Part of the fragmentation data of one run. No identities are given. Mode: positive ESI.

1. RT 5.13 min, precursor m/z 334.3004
peaks = [
    (332.329,760),
    (316.283,700),
    (301.221,720),
    (298.264,820),
    (293.178,480),
    (292.153,800),
    (290.218,800),
    (279.226,980),
    (240.869,920),
    (198.086,1000),
    (171.093,180),
    (165.020,900),
    (112.120,1000),
    (92.118,120)
]

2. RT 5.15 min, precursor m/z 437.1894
peaks = [
    (437.188,1000),
    (435.315,191),
    (435.265,214),
    (435.193,146),
    (435.140,109),
    (432.251,95),
    (420.196,155),
    (375.381,123),
    (370.232,164),
    (349.011,236),
    (337.935,155),
    (319.188,159),
    (310.258,114),
    (299.193,168),
    (291.188,150),
    (285.187,123),
    (246.080,118),
    (209.006,132),
    (195.109,45),
    (194.961,114),
    (191.142,227),
    (137.111,309),
    (130.913,155)
]

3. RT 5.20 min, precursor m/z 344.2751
peaks = [
    (329.149,123),
    (316.232,630),
    (307.195,480),
    (306.264,561),
    (299.186,383),
    (295.274,575),
    (265.222,425),
    (264.868,767),
    (253.219,411),
    (241.221,466),
    (241.076,438),
    (240.243,561),
    (240.218,1000),
    (196.127,370),
    (190.906,699),
    (172.925,520),
    (125.131,534),
    (104.076,781)
]

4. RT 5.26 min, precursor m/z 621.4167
peaks = [
    (621.415,1000),
    (619.396,67),
    (619.326,99),
    (615.153,82),
    (593.237,75),
    (580.321,72),
    (575.049,95),
    (569.256,109),
    (550.345,97),
    (528.294,72),
    (519.089,82),
    (497.187,139),
    (484.042,107),
    (461.287,80),
    (429.285,99),
    (429.207,104),
    (411.215,67),
    (369.868,77),
    (352.126,92),
    (345.195,72),
    (315.179,70),
    (286.085,95),
    (285.140,82),
    (279.153,85),
    (277.135,104),
    (273.143,102),
    (250.127,77),
    (245.141,82)
]

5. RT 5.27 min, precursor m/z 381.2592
peaks = [
    (381.263,1000),
    (379.263,160),
    (379.222,194),
    (378.349,206),
    (368.121,183),
    (368.087,263),
    (360.251,160),
    (334.209,240),
    (331.178,183),
    (330.660,211),
    (325.010,246),
    (318.359,109),
    (314.172,63),
    (313.858,80),
    (313.231,74),
    (300.127,257),
    (297.124,194),
    (296.202,280),
    (293.178,109),
    (255.103,194),
    (209.974,206),
    (148.179,183),
    (131.152,97)
]

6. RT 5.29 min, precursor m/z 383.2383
peaks = [
    (383.239,1000),
    (381.301,182),
    (381.257,889),
    (380.928,41),
    (379.216,108),
    (368.339,115),
    (368.262,97),
    (360.247,134),
    (360.183,22),
    (343.135,119),
    (341.100,123),
    (321.111,112),
    (315.182,149),
    (313.192,160),
    (305.331,48),
    (291.157,104),
    (287.748,178),
    (272.089,175),
    (263.171,134),
    (253.149,138),
    (246.137,171),
    (239.016,41),
    (149.094,164),
    (135.081,112)
]

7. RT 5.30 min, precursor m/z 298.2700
peaks = [
    (298.268,111),
    (296.271,87),
    (296.055,65),
    (282.267,100),
    (281.261,139),
    (280.262,1000),
    (275.266,82),
    (264.228,72),
    (263.251,69),
    (262.255,48),
    (261.041,74),
    (257.995,54),
    (257.247,82),
    (251.262,85),
    (250.246,98),
    (245.073,113),
    (240.237,206),
    (239.226,115),
    (239.164,69),
    (221.109,115),
    (219.213,74),
    (211.187,78),
    (188.997,89),
    (164.149,56),
    (137.129,100),
    (119.016,91),
    (107.088,113),
    (87.080,78)
]

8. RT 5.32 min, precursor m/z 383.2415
peaks = [
    (383.239,1000),
    (381.259,246),
    (381.048,232),
    (364.153,210),
    (344.142,181),
    (341.166,239),
    (341.136,297),
    (337.211,290),
    (332.342,275),
    (305.105,152),
    (271.167,145),
    (136.913,268),
    (108.079,326),
    (92.956,43)
]

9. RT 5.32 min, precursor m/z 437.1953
peaks = [
    (437.194,1000),
    (435.263,117),
    (435.223,89),
    (434.289,134),
    (433.406,84),
    (419.303,84),
    (416.365,78),
    (388.976,89),
    (388.273,95),
    (381.281,150),
    (379.143,145),
    (375.281,97),
    (370.308,106),
    (369.088,78),
    (359.206,117),
    (343.877,145),
    (323.211,75),
    (323.161,81),
    (322.164,111),
    (320.287,148),
    (311.107,89),
    (301.169,97),
    (298.161,92),
    (291.178,117),
    (262.264,75),
    (228.976,111),
    (217.070,92),
    (169.001,161)
]

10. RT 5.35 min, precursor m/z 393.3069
peaks = [
    (393.310,1000),
    (391.225,116),
    (391.106,93),
    (379.186,88),
    (374.278,95),
    (349.309,103),
    (349.160,101),
    (342.123,98),
    (341.129,188),
    (311.120,134),
    (305.109,206),
    (290.247,175),
    (268.261,90),
    (258.811,111),
    (251.048,106),
    (248.155,139),
    (240.737,106),
    (239.137,90),
    (238.165,88),
    (225.179,121),
    (224.135,131),
    (221.182,124),
    (202.886,106),
    (201.971,124),
    (183.966,113),
    (169.221,106),
    (130.013,116),
    (126.054,193)
]

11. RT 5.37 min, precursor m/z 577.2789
peaks = [
    (577.287,29),
    (573.996,35),
    (531.249,26),
    (363.211,37),
    (329.133,35),
    (328.222,29),
    (314.126,48),
    (313.127,122),
    (312.791,31),
    (312.228,26),
    (312.127,205),
    (311.127,1000),
    (310.294,25),
    (309.257,43),
    (308.259,32),
    (301.152,31),
    (295.822,26),
    (251.774,24),
    (225.158,33),
    (222.137,38),
    (219.747,25),
    (209.165,29),
    (186.836,23),
    (160.107,28),
    (149.841,26),
    (147.855,30),
    (142.938,51),
    (129.069,29)
]

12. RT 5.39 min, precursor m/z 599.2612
peaks = [
    (599.264,1000),
    (597.335,47),
    (593.310,49),
    (584.938,39),
    (584.168,36),
    (551.167,34),
    (437.202,35),
    (431.081,38),
    (397.207,53),
    (355.211,40),
    (329.146,43),
    (313.136,43),
    (312.131,66),
    (311.181,46),
    (311.121,227),
    (293.168,37),
    (285.134,33),
    (282.003,35),
    (268.264,35),
    (245.135,40),
    (227.098,34),
    (206.036,39),
    (188.043,50),
    (142.938,159),
    (120.021,49),
    (115.077,43),
    (107.084,40),
    (82.095,42)
]

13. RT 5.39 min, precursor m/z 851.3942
peaks = [
    (851.387,104),
    (836.516,104),
    (807.987,113),
    (635.960,107),
    (601.263,110),
    (600.267,126),
    (599.239,138),
    (596.241,160),
    (587.434,107),
    (440.237,101),
    (439.235,129),
    (438.255,135),
    (438.199,292),
    (437.189,1000),
    (437.085,141),
    (429.413,94),
    (416.207,145),
    (410.316,107),
    (365.118,94),
    (362.411,217),
    (348.335,138),
    (313.129,116),
    (311.125,126),
    (299.934,138),
    (289.773,198),
    (281.125,164),
    (236.962,123),
    (228.967,157)
]

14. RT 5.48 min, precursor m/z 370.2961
peaks = [
    (370.291,719),
    (368.319,172),
    (355.075,198),
    (352.186,219),
    (351.242,193),
    (332.196,141),
    (328.103,214),
    (313.185,135),
    (312.136,198),
    (312.108,78),
    (311.177,271),
    (311.125,458),
    (309.200,141),
    (309.092,214),
    (296.236,188),
    (292.810,167),
    (291.208,245),
    (290.852,229),
    (269.266,266),
    (268.265,1000),
    (256.204,229),
    (230.173,224),
    (227.202,214),
    (191.170,224),
    (186.099,203),
    (146.040,370),
    (129.050,188),
    (104.005,109)
]

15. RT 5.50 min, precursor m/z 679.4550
peaks = [
    (679.461,1000),
    (677.442,119),
    (677.405,91),
    (676.846,122),
    (661.222,122),
    (660.419,98),
    (613.240,84),
    (596.227,112),
    (594.251,115),
    (593.265,122),
    (580.820,91),
    (579.717,168),
    (572.985,133),
    (544.831,150),
    (457.431,129),
    (437.181,133),
    (410.324,136),
    (402.169,147),
    (387.250,182),
    (354.225,105),
    (337.222,112),
    (331.196,140),
    (322.321,101),
    (311.125,136),
    (261.112,133),
    (244.236,101),
    (209.067,147),
    (205.088,94)
]

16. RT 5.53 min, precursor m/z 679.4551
peaks = [
    (679.459,1000),
    (677.414,100),
    (676.867,54),
    (676.386,59),
    (673.354,68),
    (642.503,51),
    (641.338,60),
    (639.218,67),
    (595.245,54),
    (589.380,51),
    (563.374,59),
    (544.803,86),
    (517.300,71),
    (505.302,68),
    (403.447,81),
    (394.305,75),
    (367.307,63),
    (366.295,62),
    (363.178,56),
    (351.287,62),
    (339.323,71),
    (337.105,71),
    (335.153,81),
    (295.152,52),
    (270.286,54),
    (221.145,54),
    (208.069,76),
    (184.947,63)
]

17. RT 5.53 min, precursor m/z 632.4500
peaks = [
    (629.128,357),
    (613.250,275),
    (611.249,363),
    (607.222,198),
    (603.163,192),
    (600.405,170),
    (594.242,313),
    (593.243,1000),
    (591.358,176),
    (587.319,247),
    (573.305,176),
    (502.238,225),
    (489.219,192),
    (447.289,209),
    (426.051,170),
    (410.478,198),
    (368.293,214),
    (367.381,220),
    (367.295,198),
    (366.300,758),
    (366.236,170),
    (331.189,225),
    (331.139,220),
    (321.179,176),
    (293.213,192),
    (209.006,319),
    (193.123,324),
    (148.829,247)
]

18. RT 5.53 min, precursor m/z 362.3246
peaks = [
    (362.322,291),
    (360.331,190),
    (360.225,380),
    (344.322,354),
    (341.131,924),
    (329.247,607),
    (326.307,1000),
    (323.122,848),
    (305.103,316),
    (252.172,342),
    (240.076,468),
    (217.140,481),
    (209.239,329),
    (204.072,127),
    (195.117,456),
    (172.939,329),
    (154.934,354),
    (136.921,443),
    (110.075,583),
    (103.053,658),
    (91.053,519)
]

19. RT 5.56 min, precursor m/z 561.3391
peaks = [
    (559.326,949),
    (519.275,500),
    (515.274,483),
    (513.229,569),
    (507.286,742),
    (482.283,500),
    (477.257,500),
    (445.262,362),
    (414.264,535),
    (408.202,517),
    (403.279,310),
    (403.251,862),
    (394.147,862),
    (389.223,586),
    (379.220,965),
    (371.244,552),
    (345.214,517),
    (337.104,725),
    (336.225,535),
    (329.142,707),
    (314.176,552),
    (311.127,862),
    (288.927,586),
    (245.120,1000),
    (239.943,552),
    (208.101,742),
    (205.125,673),
    (161.058,880)
]

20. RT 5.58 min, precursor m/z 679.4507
peaks = [
    (676.913,546),
    (663.332,709),
    (631.946,1000),
    (603.270,636),
    (599.273,964),
    (595.240,582),
    (567.031,564),
    (505.346,527),
    (451.212,673),
    (438.199,564),
    (437.202,491),
    (393.175,709),
    (389.313,945),
    (379.240,491),
    (370.178,491),
    (367.237,727),
    (365.278,909),
    (365.198,654),
    (365.138,837),
    (364.248,691),
    (338.108,600),
    (337.101,891),
    (332.237,546),
    (312.137,491),
    (292.174,982),
    (228.161,654),
    (142.947,818),
    (99.054,800)
]

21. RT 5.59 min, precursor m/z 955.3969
peaks = [
    (955.386,257),
    (953.614,239),
    (952.422,265),
    (952.023,336),
    (938.505,248),
    (919.385,265),
    (888.390,363),
    (844.392,239),
    (826.976,283),
    (774.659,354),
    (771.411,345),
    (687.742,265),
    (687.398,416),
    (687.304,336),
    (668.242,398),
    (661.314,283),
    (657.353,239),
    (599.257,292),
    (485.251,310),
    (447.083,363),
    (312.130,327),
    (311.690,239),
    (311.163,265),
    (311.129,1000),
    (291.300,407),
    (274.863,345),
    (163.148,257),
    (142.932,345)
]

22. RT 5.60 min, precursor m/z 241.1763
peaks = [
    (241.178,1000),
    (239.123,234),
    (222.185,201),
    (221.227,91),
    (221.186,230),
    (213.103,144),
    (208.187,211),
    (205.195,215),
    (199.059,402),
    (158.023,100),
    (139.995,43),
    (123.084,172),
    (120.121,163),
    (107.045,215)
]

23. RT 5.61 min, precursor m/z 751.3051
peaks = [
    (749.371,216),
    (748.853,170),
    (729.950,183),
    (691.234,177),
    (686.334,177),
    (615.766,229),
    (611.270,190),
    (526.229,183),
    (491.263,255),
    (451.254,301),
    (440.199,203),
    (438.198,386),
    (437.193,1000),
    (414.179,268),
    (338.092,281),
    (337.109,438),
    (329.052,177),
    (313.143,190),
    (313.115,281),
    (311.114,150),
    (303.125,307),
    (295.145,281),
    (277.175,183),
    (252.260,216),
    (247.137,248),
    (205.017,177),
    (164.917,288),
    (162.075,163)
]

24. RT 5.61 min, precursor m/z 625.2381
peaks = [
    (623.354,281),
    (623.310,631),
    (622.704,456),
    (621.444,254),
    (605.369,272),
    (593.358,281),
    (589.346,333),
    (529.352,351),
    (424.893,491),
    (417.247,342),
    (379.116,324),
    (378.148,324),
    (354.306,640),
    (339.976,324),
    (338.109,368),
    (337.103,1000),
    (329.149,553),
    (326.141,298),
    (323.261,307),
    (322.275,526),
    (315.101,281),
    (311.139,351),
    (307.174,272),
    (283.154,298),
    (282.271,333),
    (226.966,438),
    (142.940,360),
    (132.098,368)
]

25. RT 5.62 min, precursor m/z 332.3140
peaks = [
    (332.315,1000),
    (330.310,338),
    (330.262,145),
    (315.314,154),
    (314.787,45),
    (314.303,148),
    (312.246,77),
    (297.275,109),
    (296.297,183),
    (289.157,125),
    (289.123,100),
    (285.171,103),
    (278.279,116),
    (273.153,100),
    (269.266,167),
    (268.256,141),
    (222.980,51),
    (222.179,141),
    (219.877,116),
    (144.020,164),
    (81.102,145)
]

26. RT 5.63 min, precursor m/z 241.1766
peaks = [
    (241.178,1000),
    (239.170,102),
    (223.177,114),
    (221.192,99),
    (207.183,126),
    (205.080,99),
    (203.183,132),
    (183.152,35),
    (163.151,114),
    (157.067,56),
    (130.966,73),
    (127.008,164)
]

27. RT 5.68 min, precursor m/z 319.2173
peaks = [
    (317.325,1000),
    (317.205,93),
    (317.180,137),
    (316.927,43),
    (316.725,47),
    (316.322,225),
    (310.332,95),
    (281.239,93),
    (281.212,90),
    (277.214,80),
    (273.183,107),
    (272.204,75),
    (263.720,85),
    (263.184,130),
    (230.113,132),
    (205.120,117),
    (131.913,27)
]

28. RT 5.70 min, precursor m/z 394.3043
peaks = [
    (394.308,890),
    (392.311,562),
    (391.236,288),
    (377.300,507),
    (354.296,274),
    (347.210,562),
    (327.177,548),
    (325.139,1000),
    (311.135,329),
    (311.111,520),
    (267.124,411),
    (263.206,288),
    (164.922,493),
    (156.075,685),
    (135.074,493),
    (110.072,425)
]

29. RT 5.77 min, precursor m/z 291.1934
peaks = [
    (291.197,1000),
    (289.233,341),
    (289.213,430),
    (289.134,173),
    (275.203,218),
    (254.195,196),
    (237.131,196),
    (233.154,291),
    (134.107,268)
]

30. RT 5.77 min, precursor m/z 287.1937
peaks = [
    (287.196,1000),
    (285.288,245),
    (269.211,266),
    (256.868,43),
    (256.265,115),
    (245.076,252),
    (235.219,374),
    (220.940,360),
    (214.177,338),
    (197.155,187),
    (149.091,166)
]

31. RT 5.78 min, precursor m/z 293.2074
peaks = [
    (293.207,1000),
    (291.229,271),
    (291.197,819),
    (291.165,193),
    (276.195,102),
    (275.195,464),
    (235.204,163),
    (233.051,133),
    (231.204,102),
    (205.086,193),
    (203.158,440),
    (192.201,102),
    (177.123,90),
    (158.967,217),
    (150.900,295),
    (136.071,205),
    (121.065,199),
    (95.048,241)
]

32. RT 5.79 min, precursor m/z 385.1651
peaks = [
    (385.161,1000),
    (383.332,119),
    (383.270,123),
    (383.200,148),
    (382.308,152),
    (382.257,169),
    (369.187,128),
    (352.242,189),
    (351.862,193),
    (345.222,136),
    (344.228,177),
    (343.135,177),
    (340.405,235),
    (326.296,136),
    (325.290,152),
    (325.137,140),
    (324.287,165),
    (323.118,119),
    (320.170,136),
    (315.196,148),
    (308.291,185),
    (297.124,156),
    (244.186,239),
    (212.166,214),
    (173.135,140),
    (107.006,156),
    (105.069,128),
    (95.085,222)
]

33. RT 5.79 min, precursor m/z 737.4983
peaks = [
    (737.497,1000),
    (735.413,156),
    (735.338,165),
    (707.826,127),
    (702.905,173),
    (702.398,219),
    (701.597,139),
    (699.342,135),
    (695.348,139),
    (691.082,165),
    (667.342,181),
    (661.181,169),
    (653.359,165),
    (631.046,165),
    (599.790,127),
    (549.342,224),
    (408.223,135),
    (395.218,143),
    (379.205,186),
    (366.313,228),
    (319.216,165),
    (299.193,131),
    (292.879,198),
    (257.180,122),
    (245.123,152),
    (213.019,131),
    (173.135,127),
    (158.973,207)
]

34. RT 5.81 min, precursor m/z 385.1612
peaks = [
    (385.167,1000),
    (383.313,172),
    (383.285,217),
    (369.138,128),
    (366.961,156),
    (350.295,172),
    (349.260,217),
    (347.221,183),
    (344.202,244),
    (343.139,217),
    (341.317,222),
    (329.142,311),
    (325.128,200),
    (321.203,261),
    (316.194,244),
    (315.181,222),
    (308.305,222),
    (308.190,222),
    (305.109,139),
    (247.062,272),
    (229.151,172),
    (208.917,133),
    (198.114,211),
    (137.094,172)
]

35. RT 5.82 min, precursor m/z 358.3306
peaks = [
    (352.807,145),
    (340.251,182),
    (323.326,527),
    (322.296,436),
    (299.238,636),
    (299.190,563),
    (288.920,491),
    (251.234,654),
    (225.131,1000),
    (220.939,781),
    (178.984,945),
    (114.014,600),
    (104.037,964)
]

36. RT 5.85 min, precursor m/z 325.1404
peaks = [
    (325.140,1000),
    (323.224,80),
    (323.183,143),
    (323.140,58),
    (322.818,96),
    (322.053,56),
    (309.246,90),
    (308.291,69),
    (285.273,93),
    (280.811,50),
    (262.209,90),
    (259.169,96),
    (199.144,40),
    (193.799,16),
    (142.936,236),
    (142.851,103),
    (135.116,74),
    (131.089,77),
    (119.039,117),
    (116.107,106)
]

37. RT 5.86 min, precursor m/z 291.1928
peaks = [
    (291.189,1000),
    (289.286,111),
    (272.200,153),
    (250.887,80),
    (213.161,76),
    (206.196,128),
    (145.087,198),
    (142.077,80),
    (110.087,132),
    (103.881,135)
]

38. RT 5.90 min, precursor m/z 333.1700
peaks = [
    (331.218,80),
    (331.172,99),
    (315.238,55),
    (315.196,57),
    (313.196,47),
    (307.163,49),
    (296.226,52),
    (294.201,68),
    (291.161,75),
    (290.158,65),
    (289.150,52),
    (271.209,64),
    (255.755,36),
    (255.220,52),
    (254.287,21),
    (254.216,213),
    (253.732,31),
    (253.250,21),
    (253.214,1000),
    (253.161,67),
    (222.063,50),
    (222.021,62),
    (186.170,39),
    (182.939,34),
    (177.114,50),
    (122.989,65),
    (120.840,39)
]

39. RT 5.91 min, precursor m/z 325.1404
peaks = [
    (325.140,1000),
    (323.311,154),
    (323.247,149),
    (296.191,158),
    (285.281,100),
    (283.264,145),
    (275.764,120),
    (243.244,116),
    (232.122,129),
    (231.240,237),
    (225.152,195),
    (224.022,224),
    (223.200,174),
    (213.167,174),
    (175.940,87),
    (161.106,133),
    (159.181,145),
    (142.938,374),
    (116.055,125),
    (114.095,183)
]

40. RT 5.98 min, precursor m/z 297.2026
peaks = [
    (297.203,1000),
    (295.222,129),
    (295.151,138),
    (285.174,68),
    (284.774,77),
    (280.194,61),
    (266.039,71),
    (265.896,28),
    (257.247,110),
    (256.083,181),
    (255.224,126),
    (247.221,150),
    (239.737,40),
    (239.235,141),
    (237.218,114),
    (237.042,110),
    (219.208,141),
    (217.043,163),
    (189.087,46),
    (187.083,132),
    (185.155,107),
    (169.154,98),
    (158.963,114),
    (156.078,92)
]

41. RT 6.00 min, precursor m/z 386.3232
peaks = [
    (386.326,1000),
    (384.283,111),
    (378.759,146),
    (378.070,157),
    (369.772,168),
    (369.160,143),
    (367.163,121),
    (363.173,182),
    (349.067,129),
    (347.184,154),
    (347.128,118),
    (338.333,129),
    (328.265,111),
    (327.245,121),
    (327.132,125),
    (327.076,164),
    (323.118,125),
    (322.231,111),
    (321.717,189),
    (317.210,157),
    (313.164,161),
    (289.157,182),
    (286.941,218),
    (282.281,175),
    (269.250,125),
    (245.216,186),
    (244.223,157),
    (144.102,118)
]

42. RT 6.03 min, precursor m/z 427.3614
peaks = [
    (427.364,809),
    (425.250,517),
    (425.136,933),
    (424.306,506),
    (404.207,202),
    (403.243,472),
    (394.779,180),
    (385.164,641),
    (384.198,393),
    (371.182,427),
    (359.161,517),
    (358.233,450),
    (358.153,371),
    (358.079,450),
    (357.206,405),
    (357.147,1000),
    (351.171,382),
    (349.138,427),
    (326.152,382),
    (319.227,551),
    (315.193,371),
    (307.263,674),
    (241.197,450),
    (226.951,315),
    (219.072,67),
    (113.963,360),
    (106.990,517),
    (93.058,427)
]

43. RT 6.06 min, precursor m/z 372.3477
peaks = [
    (372.352,1000),
    (370.294,295),
    (357.153,379),
    (355.291,316),
    (354.326,495),
    (337.329,337),
    (336.324,442),
    (335.284,463),
    (316.187,337),
    (306.320,305),
    (292.988,326),
    (282.292,379),
    (282.272,516),
    (279.233,421),
    (276.263,453),
    (275.260,390),
    (274.715,337),
    (270.286,421),
    (268.265,484),
    (253.219,369),
    (243.201,537),
    (234.076,442),
    (212.799,432),
    (189.019,358),
    (149.128,484),
    (130.049,526),
    (129.093,484),
    (107.067,411)
]

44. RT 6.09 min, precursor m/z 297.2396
peaks = [
    (297.242,1000),
    (295.203,146),
    (280.208,117),
    (273.078,22),
    (257.289,168),
    (254.932,106),
    (254.183,139),
    (223.138,117),
    (219.207,95),
    (195.821,139),
    (159.971,109),
    (148.121,102),
    (145.882,124),
    (108.117,109)
]

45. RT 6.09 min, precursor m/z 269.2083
peaks = [
    (269.210,1000),
    (267.158,150),
    (253.228,233),
    (225.224,446),
    (222.164,166),
    (220.878,285),
    (217.196,207),
    (211.109,161),
    (198.813,207),
    (165.130,228),
    (160.992,202),
    (147.120,150),
    (137.132,223),
    (135.116,238),
    (135.012,301),
    (127.107,67),
    (123.115,223),
    (98.990,212)
]

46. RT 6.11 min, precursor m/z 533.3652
peaks = [
    (533.367,1000),
    (531.359,126),
    (530.382,55),
    (514.258,86),
    (509.368,68),
    (486.300,69),
    (468.172,52),
    (467.163,72),
    (463.140,72),
    (415.282,57),
    (401.172,61),
    (400.175,89),
    (399.221,78),
    (390.311,52),
    (347.296,52),
    (317.153,60),
    (299.169,66),
    (277.141,60),
    (275.200,66),
    (269.204,64),
    (267.099,60),
    (262.145,72),
    (259.160,97),
    (255.972,63),
    (247.187,58),
    (182.094,81),
    (143.085,58),
    (142.932,48)
]

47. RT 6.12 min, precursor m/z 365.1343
peaks = [
    (365.136,1000),
    (363.276,41),
    (363.247,45),
    (363.179,37),
    (361.730,13),
    (361.257,26),
    (349.279,44),
    (349.179,36),
    (345.207,50),
    (335.214,14),
    (329.110,15),
    (327.193,34),
    (325.136,33),
    (321.218,58),
    (317.207,40),
    (311.321,38),
    (303.262,44),
    (300.206,38),
    (299.161,49),
    (254.113,46),
    (253.178,49)
]

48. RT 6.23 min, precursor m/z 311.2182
peaks = [
    (311.221,1000),
    (309.241,174),
    (309.197,97),
    (215.978,83),
    (213.098,100)
]

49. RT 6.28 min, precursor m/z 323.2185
peaks = [
    (323.219,1000),
    (321.238,140),
    (319.284,34),
    (313.108,62),
    (309.295,37),
    (307.213,45),
    (305.241,12),
    (290.961,29),
    (278.193,14),
    (275.924,44),
    (274.125,38),
    (267.262,55),
    (264.086,54),
    (261.217,45),
    (231.783,47),
    (205.191,49),
    (181.837,20),
    (141.099,43),
    (134.860,49),
    (125.831,35)
]

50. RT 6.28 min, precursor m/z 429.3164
peaks = [
    (429.319,1000),
    (427.276,62),
    (424.450,69),
    (414.342,90),
    (412.254,62),
    (403.136,88),
    (370.160,86),
    (365.141,83),
    (359.882,67),
    (341.365,83),
    (340.193,126),
    (328.280,93),
    (328.197,64),
    (323.294,57),
    (317.207,88),
    (306.285,117),
    (295.213,112),
    (282.278,76),
    (268.946,90),
    (261.167,76),
    (252.921,33),
    (252.093,71),
    (233.930,83),
    (226.957,74),
    (222.161,90),
    (209.810,102),
    (153.945,93),
    (113.959,105)
]

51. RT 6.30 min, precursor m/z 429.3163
peaks = [
    (429.318,1000),
    (427.359,50),
    (427.275,42),
    (426.281,61),
    (407.167,60),
    (406.195,76),
    (399.039,45),
    (389.656,54),
    (367.137,59),
    (365.140,143),
    (353.234,44),
    (347.185,61),
    (345.148,18),
    (339.280,28),
    (333.138,57),
    (326.692,25),
    (321.243,29),
    (301.035,42),
    (226.229,29),
    (211.943,59),
    (190.000,41),
    (184.807,81),
    (172.947,72),
    (165.092,59)
]

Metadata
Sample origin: Homo sapiens
Mass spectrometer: maXis
Preparation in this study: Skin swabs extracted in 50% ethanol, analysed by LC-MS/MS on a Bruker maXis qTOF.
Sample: time: day 7; material: facial skin swab
Dataset: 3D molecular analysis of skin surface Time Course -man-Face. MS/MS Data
